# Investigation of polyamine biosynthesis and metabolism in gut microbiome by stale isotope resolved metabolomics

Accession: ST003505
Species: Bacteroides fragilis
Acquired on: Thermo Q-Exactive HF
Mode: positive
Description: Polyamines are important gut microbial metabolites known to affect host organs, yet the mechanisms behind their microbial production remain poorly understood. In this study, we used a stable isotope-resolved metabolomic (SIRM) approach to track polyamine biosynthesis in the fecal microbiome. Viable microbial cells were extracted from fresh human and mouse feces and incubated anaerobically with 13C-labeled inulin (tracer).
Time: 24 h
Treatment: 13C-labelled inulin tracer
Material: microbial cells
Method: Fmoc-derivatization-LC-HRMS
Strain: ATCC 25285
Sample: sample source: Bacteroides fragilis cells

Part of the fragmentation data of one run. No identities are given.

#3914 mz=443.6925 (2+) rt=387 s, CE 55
- 69.071 46
- 70.066 123
- 84.081 46
- 86.097 34
- 110.072 120
- 120.081 56
- 136.076 52
- 156.077 141
- 178.078 495
- 179.086 999
- 180.089 173
- 202.108 37
- 207.331 43
- 235.120 50
- 237.123 33

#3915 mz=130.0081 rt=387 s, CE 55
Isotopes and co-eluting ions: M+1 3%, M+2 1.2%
- 60.987 64
- 78.998 268
- 88.113 31
- 97.008 999
- 120.024 231
- 128.062 42

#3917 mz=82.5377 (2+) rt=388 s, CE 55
- 55.055 59
- 56.966 999
- 58.506 53
- 59.522 51
- 60.958 38
- 62.025 77
- 67.511 149
- 71.030 724
- 71.346 33
- 71.530 39
- 72.029 74
- 76.516 104
- 79.019 39
- 80.035 225
- 81.034 33
- 82.538 196
- 88.024 32
- 94.046 34
- 100.025 179
- 118.035 36
- 121.958 59
- 148.969 38

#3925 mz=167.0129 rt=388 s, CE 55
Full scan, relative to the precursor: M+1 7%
- 56.966 61
- 84.928 37
- 84.960 999
- 102.971 217
- 105.963 39
- 120.081 109
- 120.981 78
- 125.954 66
- 125.987 69
- 143.997 45
- 148.055 38
- 156.987 31

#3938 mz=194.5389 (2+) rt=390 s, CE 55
- 56.966 95
- 58.066 66
- 79.055 45
- 93.070 60
- 107.050 105
- 107.086 41
- 108.961 54
- 109.959 422
- 135.044 476
- 150.976 248
- 152.062 116
- 156.987 118
- 165.070 157
- 166.971 586
- 167.086 999
- 174.985 63
- 177.070 240
- 184.981 125
- 202.611 73
- 202.623 118
- 205.077 126
- 304.870 133

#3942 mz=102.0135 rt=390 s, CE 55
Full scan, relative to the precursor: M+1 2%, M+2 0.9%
- 60.987 111
- 78.998 326
- 97.008 999

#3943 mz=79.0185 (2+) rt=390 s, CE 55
- 56.966 784
- 60.987 67
- 65.649 50
- 65.717 44
- 67.511 110
- 74.100 43
- 74.172 43
- 76.516 226
- 77.292 39
- 77.386 40
- 79.022 41
- 85.521 91
- 88.147 38
- 95.050 142
- 96.675 39
- 97.008 999
- 97.029 46
- 111.563 41
- 113.964 48
- 118.938 38
- 120.024 168
- 158.358 41

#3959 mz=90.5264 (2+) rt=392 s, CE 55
- 50.609 196
- 56.966 999
- 61.946 230
- 63.282 234
- 64.731 199
- 65.774 249
- 66.461 209
- 68.413 235
- 68.462 243
- 68.465 252
- 68.953 850
- 71.285 277
- 71.339 239
- 71.374 221
- 72.938 230
- 76.516 267
- 77.448 215
- 77.504 227
- 87.005 391
- 113.964 901
- 115.874 218
- 155.099 195

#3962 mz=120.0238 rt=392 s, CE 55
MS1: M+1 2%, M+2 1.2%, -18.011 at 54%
- 51.051 146
- 56.054 139
- 70.950 161
- 91.055 999
- 95.111 157
- 97.008 524
- 109.987 155
- 120.024 199

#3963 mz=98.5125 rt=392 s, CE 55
- 56.966 999
- 68.953 137
- 70.066 44
- 72.938 33

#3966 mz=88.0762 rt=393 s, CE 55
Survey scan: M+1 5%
- 66.953 7
- 70.066 6
- 88.076 999

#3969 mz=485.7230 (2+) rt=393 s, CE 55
- 70.066 266
- 84.081 66
- 129.102 32
- 130.065 94
- 130.087 35
- 147.113 38
- 167.082 35
- 178.078 415
- 179.086 999
- 180.089 141
- 185.092 39

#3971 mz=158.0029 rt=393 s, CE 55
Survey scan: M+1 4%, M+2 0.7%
- 60.987 37
- 78.998 395
- 97.008 999
- 106.992 421
- 120.024 81
- 125.003 536
- 130.008 50
- 148.019 34

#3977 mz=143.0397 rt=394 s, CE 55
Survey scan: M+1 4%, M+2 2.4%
- 60.987 228
- 71.094 117
- 73.892 94
- 74.896 100
- 75.064 105
- 77.099 107
- 78.998 374
- 84.960 277
- 97.008 833
- 120.024 913
- 138.034 999

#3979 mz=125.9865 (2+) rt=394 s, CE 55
- 56.966 94
- 84.928 79
- 84.960 999
- 102.938 38
- 102.971 218
- 120.981 71
- 125.986 56
- 143.997 38

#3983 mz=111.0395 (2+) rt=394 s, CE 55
- 50.509 154
- 55.055 217
- 65.480 183
- 65.501 150
- 68.953 999
- 68.998 193
- 70.943 310
- 70.956 155
- 70.975 183
- 77.144 153
- 84.170 145
- 86.993 354
- 88.953 177
- 96.531 550
- 100.025 349
- 105.004 580
- 105.536 342
- 106.004 312
- 108.039 258
- 128.020 170
- 129.956 154
- 209.749 251

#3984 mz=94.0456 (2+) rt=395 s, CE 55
- 53.039 60
- 67.055 129
- 71.030 114
- 77.412 61
- 80.932 104
- 81.997 79
- 82.477 57
- 82.538 79
- 90.531 55
- 91.002 510
- 91.055 91
- 92.000 133
- 102.510 125
- 121.958 497
- 123.955 190
- 130.958 605
- 132.955 176
- 139.969 95
- 148.969 999
- 150.966 271
- 171.985 215
- 173.982 125

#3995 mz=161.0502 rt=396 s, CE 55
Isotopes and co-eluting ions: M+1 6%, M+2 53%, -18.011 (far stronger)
- 97.008 78
- 120.024 98
- 138.034 999
- 161.050 142

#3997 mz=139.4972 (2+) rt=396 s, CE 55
- 56.965 285
- 57.071 227
- 63.107 191
- 69.034 620
- 70.943 217
- 71.044 183
- 71.083 230
- 83.050 870
- 93.070 201
- 97.065 253
- 98.898 380
- 98.976 239
- 109.065 432
- 116.967 324
- 116.972 298
- 116.986 235
- 124.089 565
- 174.985 947
- 187.041 181
- 194.364 179
- 203.260 999
- 204.604 193

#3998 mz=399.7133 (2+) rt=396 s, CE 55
- 70.066 295
- 81.071 35
- 84.081 41
- 86.097 69
- 98.097 58
- 110.072 309
- 116.071 97
- 120.081 49
- 130.065 37
- 145.050 38
- 156.077 63
- 178.078 419
- 178.134 82
- 179.086 999
- 180.089 236
- 183.150 70
- 206.132 71
- 304.865 40
- 304.883 35

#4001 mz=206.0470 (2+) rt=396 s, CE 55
- 56.966 232
- 71.086 137
- 81.071 172
- 88.022 226
- 95.050 155
- 97.008 156
- 105.070 224
- 107.050 443
- 116.053 184
- 120.081 240
- 121.029 387
- 129.996 140
- 149.023 999
- 178.078 229
- 179.086 266
- 183.023 198
- 202.142 139
- 202.152 890
- 213.007 512
- 250.965 130
- 304.857 128
- 304.874 606

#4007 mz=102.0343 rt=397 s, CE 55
- 60.987 118
- 78.998 328
- 97.008 999

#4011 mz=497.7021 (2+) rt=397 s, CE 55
- 70.066 73
- 84.081 45
- 130.065 46
- 178.078 567
- 179.086 999
- 180.089 168
- 208.955 69

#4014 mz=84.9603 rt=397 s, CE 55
- 56.966 999
- 69.034 34
- 71.953 254
- 84.960 989

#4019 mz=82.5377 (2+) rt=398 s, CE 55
- 55.055 72
- 56.966 999
- 58.505 93
- 67.042 38
- 67.511 226
- 70.975 32
- 71.030 721
- 71.530 90
- 72.029 67
- 76.516 120
- 77.288 35
- 79.019 109
- 80.035 148
- 82.538 238
- 88.024 64
- 91.543 32
- 100.025 193

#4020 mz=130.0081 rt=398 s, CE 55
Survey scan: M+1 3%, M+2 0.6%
- 60.987 66
- 78.998 243
- 88.113 32
- 97.008 999
- 102.014 34
- 103.055 65
- 120.024 234

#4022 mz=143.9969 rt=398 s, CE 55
- 60.987 168
- 62.930 650
- 78.998 362
- 84.960 853
- 86.018 135
- 97.008 596
- 114.022 169
- 117.070 202
- 120.020 136
- 120.024 495
- 121.967 999
- 122.020 168
- 130.086 136
- 136.033 126
- 138.034 473

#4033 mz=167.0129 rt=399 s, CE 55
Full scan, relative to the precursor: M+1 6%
- 56.966 86
- 84.928 82
- 84.960 999
- 93.071 35
- 102.971 220
- 120.081 156
- 120.981 62
- 125.954 74
- 125.987 51
- 143.997 57

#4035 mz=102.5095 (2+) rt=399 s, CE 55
- 60.987 115
- 78.998 326
- 97.008 999
- 120.024 183

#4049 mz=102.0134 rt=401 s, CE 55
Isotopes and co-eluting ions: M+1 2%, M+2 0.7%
- 60.987 102
- 78.998 305
- 97.008 999

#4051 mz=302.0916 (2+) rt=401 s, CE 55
- 65.213 55
- 81.070 54
- 84.082 56
- 84.960 59
- 130.065 398
- 131.069 112
- 172.028 51
- 172.040 78
- 178.078 744
- 179.086 999
- 180.089 65
- 183.044 82
- 186.055 95
- 199.039 112
- 201.055 85
- 206.794 103
- 229.050 61
- 232.112 234
- 235.044 68
- 252.066 61
- 279.033 111
- 304.877 70

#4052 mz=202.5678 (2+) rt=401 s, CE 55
- 56.966 277
- 70.066 345
- 70.074 354
- 71.077 377
- 76.970 271
- 84.960 926
- 97.008 474
- 102.092 274
- 102.971 354
- 116.002 237
- 121.043 394
- 130.065 317
- 155.900 999
- 179.086 339
- 184.076 644
- 197.088 659
- 205.541 567
- 205.551 242
- 220.055 632
- 287.099 242
- 304.861 244
- 304.880 596

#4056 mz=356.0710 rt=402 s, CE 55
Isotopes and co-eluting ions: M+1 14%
- 107.050 498
- 165.013 45
- 178.078 60
- 179.086 90
- 183.023 999
- 201.034 127
- 206.039 109
- 211.018 269
- 227.082 34
- 229.029 588
- 234.034 45
- 239.013 37
- 252.045 67
- 259.055 40
- 269.039 117
- 287.050 66
- 297.034 71
- 315.044 348
- 318.032 43
- 332.043 43
- 333.055 257

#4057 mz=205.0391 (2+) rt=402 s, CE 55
- 56.966 209
- 57.071 98
- 65.039 62
- 71.111 62
- 74.104 73
- 77.363 61
- 105.070 63
- 107.050 155
- 120.081 205
- 121.029 308
- 123.024 64
- 146.060 155
- 149.023 999
- 178.078 72
- 178.972 61
- 179.086 173
- 180.960 216
- 198.971 73
- 202.927 365
- 213.008 190
- 253.050 98
- 304.865 180

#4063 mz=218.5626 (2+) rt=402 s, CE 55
- 56.966 256
- 86.097 218
- 105.070 181
- 107.050 781
- 119.086 147
- 120.081 282
- 136.010 168
- 138.034 211
- 140.992 223
- 171.044 155
- 178.078 851
- 179.086 984
- 189.055 342
- 194.975 200
- 195.081 164
- 203.143 999
- 204.127 216
- 207.065 164
- 213.007 261
- 236.108 376
- 241.002 354
- 304.866 194

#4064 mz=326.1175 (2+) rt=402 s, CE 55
- 67.055 67
- 69.071 76
- 70.066 99
- 73.807 72
- 79.055 84
- 81.071 129
- 84.082 87
- 86.097 138
- 119.086 80
- 123.117 83
- 130.065 490
- 137.060 62
- 145.102 64
- 178.078 221
- 179.086 999
- 180.089 221
- 205.019 198
- 216.033 130
- 232.099 91
- 234.044 61
- 304.861 81
- 304.879 108

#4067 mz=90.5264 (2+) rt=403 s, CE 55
- 54.374 150
- 56.966 999
- 65.712 165
- 65.778 132
- 65.880 202
- 66.039 176
- 67.511 168
- 68.953 952
- 70.847 168
- 74.375 189
- 77.540 169
- 77.545 164
- 87.005 278
- 97.115 172
- 97.903 158
- 113.964 624
- 124.429 182
- 151.460 163

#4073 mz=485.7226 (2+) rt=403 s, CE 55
- 70.066 243
- 84.081 84
- 120.081 42
- 129.103 40
- 130.065 166
- 130.087 40
- 167.082 43
- 178.078 473
- 179.086 999
- 180.089 176
- 185.092 31
- 203.385 74
- 263.223 35
- 304.872 54

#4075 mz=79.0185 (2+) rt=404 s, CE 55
- 53.003 54
- 56.925 45
- 56.966 751
- 63.999 45
- 65.483 45
- 65.505 63
- 67.511 174
- 70.905 56
- 73.831 50
- 76.516 193
- 79.022 83
- 83.989 46
- 84.238 56
- 85.521 88
- 87.903 50
- 88.024 59
- 90.489 48
- 95.050 74
- 97.008 999
- 100.902 45
- 111.123 52
- 120.024 163

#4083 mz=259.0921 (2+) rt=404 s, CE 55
- 84.960 94
- 105.070 64
- 129.018 126
- 130.065 209
- 178.078 750
- 179.086 999
- 180.089 148
- 183.044 59
- 185.060 74
- 204.061 49
- 208.955 191
- 216.060 124
- 232.055 113
- 235.920 92
- 236.917 227
- 242.081 57
- 245.014 289
- 250.087 68
- 257.108 64
- 295.108 85
- 296.092 78
- 304.872 62

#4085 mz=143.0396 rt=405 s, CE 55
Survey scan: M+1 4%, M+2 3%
- 52.949 94
- 56.966 138
- 60.084 108
- 78.998 175
- 80.952 124
- 84.960 179
- 96.941 130
- 97.008 798
- 97.020 112
- 102.013 140
- 110.995 117
- 120.024 893
- 136.055 108
- 138.034 999

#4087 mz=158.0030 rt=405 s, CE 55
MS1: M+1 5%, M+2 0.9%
- 60.987 42
- 78.998 395
- 97.008 999
- 106.992 423
- 120.024 91
- 125.003 579
- 130.008 42
- 148.019 41

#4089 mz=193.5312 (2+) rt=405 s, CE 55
- 56.966 87
- 58.066 72
- 63.333 53
- 81.070 63
- 84.961 52
- 93.071 43
- 105.070 67
- 107.050 76
- 107.960 999
- 108.962 120
- 116.986 49
- 130.065 161
- 135.044 578
- 139.686 46
- 149.060 45
- 165.070 177
- 166.971 47
- 211.918 53
- 259.789 48
- 269.438 50
- 288.004 45
- 375.300 54

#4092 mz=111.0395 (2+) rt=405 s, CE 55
- 60.712 500
- 65.616 481
- 65.620 585
- 65.648 473
- 68.953 961
- 70.943 999
- 71.064 475
- 74.079 586
- 79.944 478
- 82.066 926
- 86.993 651
- 87.526 626
- 96.531 948
- 100.025 834
- 105.004 755
- 105.537 996
- 108.039 476
- 131.864 501
- 182.420 495
- 209.750 832
- 212.465 543
- 220.847 509

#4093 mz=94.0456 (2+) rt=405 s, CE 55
- 67.055 214
- 71.030 175
- 71.096 62
- 72.029 64
- 80.932 113
- 81.997 62
- 90.531 83
- 91.002 529
- 91.055 142
- 91.482 83
- 92.000 175
- 100.007 80
- 102.510 188
- 105.045 74
- 121.958 455
- 123.955 172
- 130.958 659
- 132.955 174
- 139.969 122
- 148.969 999
- 150.966 308
- 171.985 186

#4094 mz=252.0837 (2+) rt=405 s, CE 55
- 56.966 74
- 71.126 57
- 80.691 51
- 84.960 60
- 105.034 76
- 111.092 89
- 120.045 64
- 120.081 104
- 121.084 69
- 139.087 100
- 167.081 66
- 178.078 741
- 179.086 999
- 180.089 132
- 182.093 181
- 203.599 174
- 240.066 190
- 258.076 128
- 281.093 226
- 299.102 273
- 304.869 137
- 322.119 101

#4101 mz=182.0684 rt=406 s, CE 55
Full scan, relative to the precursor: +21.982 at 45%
- 105.034 47
- 113.964 81
- 152.062 527
- 153.070 999
- 153.908 75
- 154.073 196
- 154.908 284
- 169.065 55
- 169.895 74
- 175.985 35
- 176.982 69
- 180.085 86
- 182.068 228

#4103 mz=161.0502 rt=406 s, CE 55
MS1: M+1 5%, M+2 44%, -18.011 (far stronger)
- 97.008 80
- 120.024 99
- 136.055 35
- 138.034 999
- 161.050 140

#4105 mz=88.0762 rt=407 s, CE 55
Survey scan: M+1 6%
- 70.066 11
- 88.076 999

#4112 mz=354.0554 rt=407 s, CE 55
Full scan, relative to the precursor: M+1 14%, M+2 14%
- 178.078 63
- 179.086 149
- 202.171 60
- 303.044 43
- 313.029 51
- 331.039 999
- 332.043 75
- 354.056 129

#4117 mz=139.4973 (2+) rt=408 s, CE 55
- 56.966 201
- 57.071 222
- 57.512 183
- 63.031 210
- 65.514 198
- 69.034 999
- 74.029 207
- 74.031 203
- 83.050 995
- 97.066 329
- 98.898 397
- 98.976 242
- 109.065 650
- 116.967 288
- 116.972 336
- 116.986 386
- 121.101 337
- 123.712 186
- 124.089 726
- 174.986 851
- 204.291 776
- 221.197 180

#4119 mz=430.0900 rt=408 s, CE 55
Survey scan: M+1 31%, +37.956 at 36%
- 70.066 47
- 81.071 36
- 84.081 44
- 94.066 31
- 120.081 44
- 134.040 78
- 142.996 39
- 144.024 65
- 145.031 32
- 145.049 31
- 146.039 387
- 162.034 124
- 163.000 33
- 169.055 41
- 178.078 553
- 179.086 999
- 180.027 214
- 180.089 62
- 181.011 73
- 190.011 108
- 202.107 34
- 208.022 31

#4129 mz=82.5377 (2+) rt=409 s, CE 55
- 55.055 101
- 56.966 999
- 58.505 83
- 59.522 60
- 62.025 48
- 67.042 62
- 67.511 196
- 71.030 815
- 71.530 60
- 72.029 87
- 76.516 112
- 79.018 55
- 80.035 234
- 80.535 50
- 80.617 35
- 82.538 216
- 88.024 55
- 91.543 36
- 94.046 56
- 100.025 156
- 121.958 61
- 148.969 59

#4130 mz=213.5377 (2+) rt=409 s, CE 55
- 55.055 66
- 56.966 208
- 67.055 56
- 69.071 61
- 70.066 46
- 72.081 59
- 81.071 94
- 84.960 94
- 95.086 81
- 98.976 47
- 116.986 52
- 130.018 52
- 134.979 68
- 140.144 48
- 152.989 74
- 168.081 57
- 172.028 48
- 176.005 114
- 178.021 55
- 178.078 874
- 179.086 999
- 180.089 168

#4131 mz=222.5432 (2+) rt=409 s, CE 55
- 58.066 35
- 91.055 68
- 119.049 50
- 134.981 50
- 135.044 58
- 149.024 34
- 150.977 77
- 163.039 38
- 166.971 127
- 174.985 44
- 175.985 42
- 176.981 47
- 178.078 36
- 178.971 999
- 179.085 60
- 194.966 73
- 196.982 34
- 225.043 172
- 227.022 80
- 240.972 39

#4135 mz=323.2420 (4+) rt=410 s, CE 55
- 102.092 390
- 118.065 176
- 120.045 133
- 123.117 500
- 130.065 264
- 143.094 152
- 144.081 159
- 145.050 502
- 172.075 139
- 178.078 420
- 179.086 999
- 180.089 172
- 184.133 139
- 202.107 644
- 207.330 191
- 207.339 136
- 209.059 174
- 227.138 146
- 283.263 470
- 300.148 276
- 383.754 128
- 1015.148 131

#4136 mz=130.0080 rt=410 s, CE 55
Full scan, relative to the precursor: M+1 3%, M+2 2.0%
- 60.987 60
- 78.998 241
- 97.008 999
- 103.055 46
- 120.024 241

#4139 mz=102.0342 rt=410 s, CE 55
- 60.987 116
- 78.998 318
- 97.008 999

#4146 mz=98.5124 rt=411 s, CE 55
- 56.966 999
- 68.953 98
- 70.066 41
- 72.938 35

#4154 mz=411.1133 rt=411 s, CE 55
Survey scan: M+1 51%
- 70.066 34
- 81.071 34
- 84.082 41
- 134.039 32
- 135.023 46
- 136.055 30
- 144.024 84
- 158.040 30
- 161.050 218
- 162.034 230
- 164.050 72
- 178.078 615
- 179.086 999
- 180.089 122
- 187.030 34
- 189.045 144
- 190.029 73
- 209.073 31

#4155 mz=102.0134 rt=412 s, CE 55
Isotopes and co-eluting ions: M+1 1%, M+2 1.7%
- 60.987 106
- 78.998 317
- 97.008 999

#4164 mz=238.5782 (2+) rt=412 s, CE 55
- 56.966 58
- 84.960 53
- 143.050 51
- 169.029 39
- 171.044 102
- 172.007 32
- 178.078 683
- 179.086 999
- 180.089 107
- 189.055 174
- 205.301 31
- 207.065 80
- 210.092 75
- 212.071 39
- 215.034 41
- 233.045 41
- 242.081 173
- 260.093 63
- 265.098 36

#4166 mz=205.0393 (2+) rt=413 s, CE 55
- 55.055 100
- 56.966 801
- 57.071 138
- 81.071 113
- 83.086 122
- 120.081 355
- 121.029 207
- 133.029 228
- 142.018 115
- 146.060 107
- 149.024 999
- 160.028 159
- 161.552 117
- 170.557 627
- 178.078 844
- 179.086 903
- 179.563 443
- 180.089 252
- 180.960 184
- 182.065 143
- 230.118 487
- 304.866 97
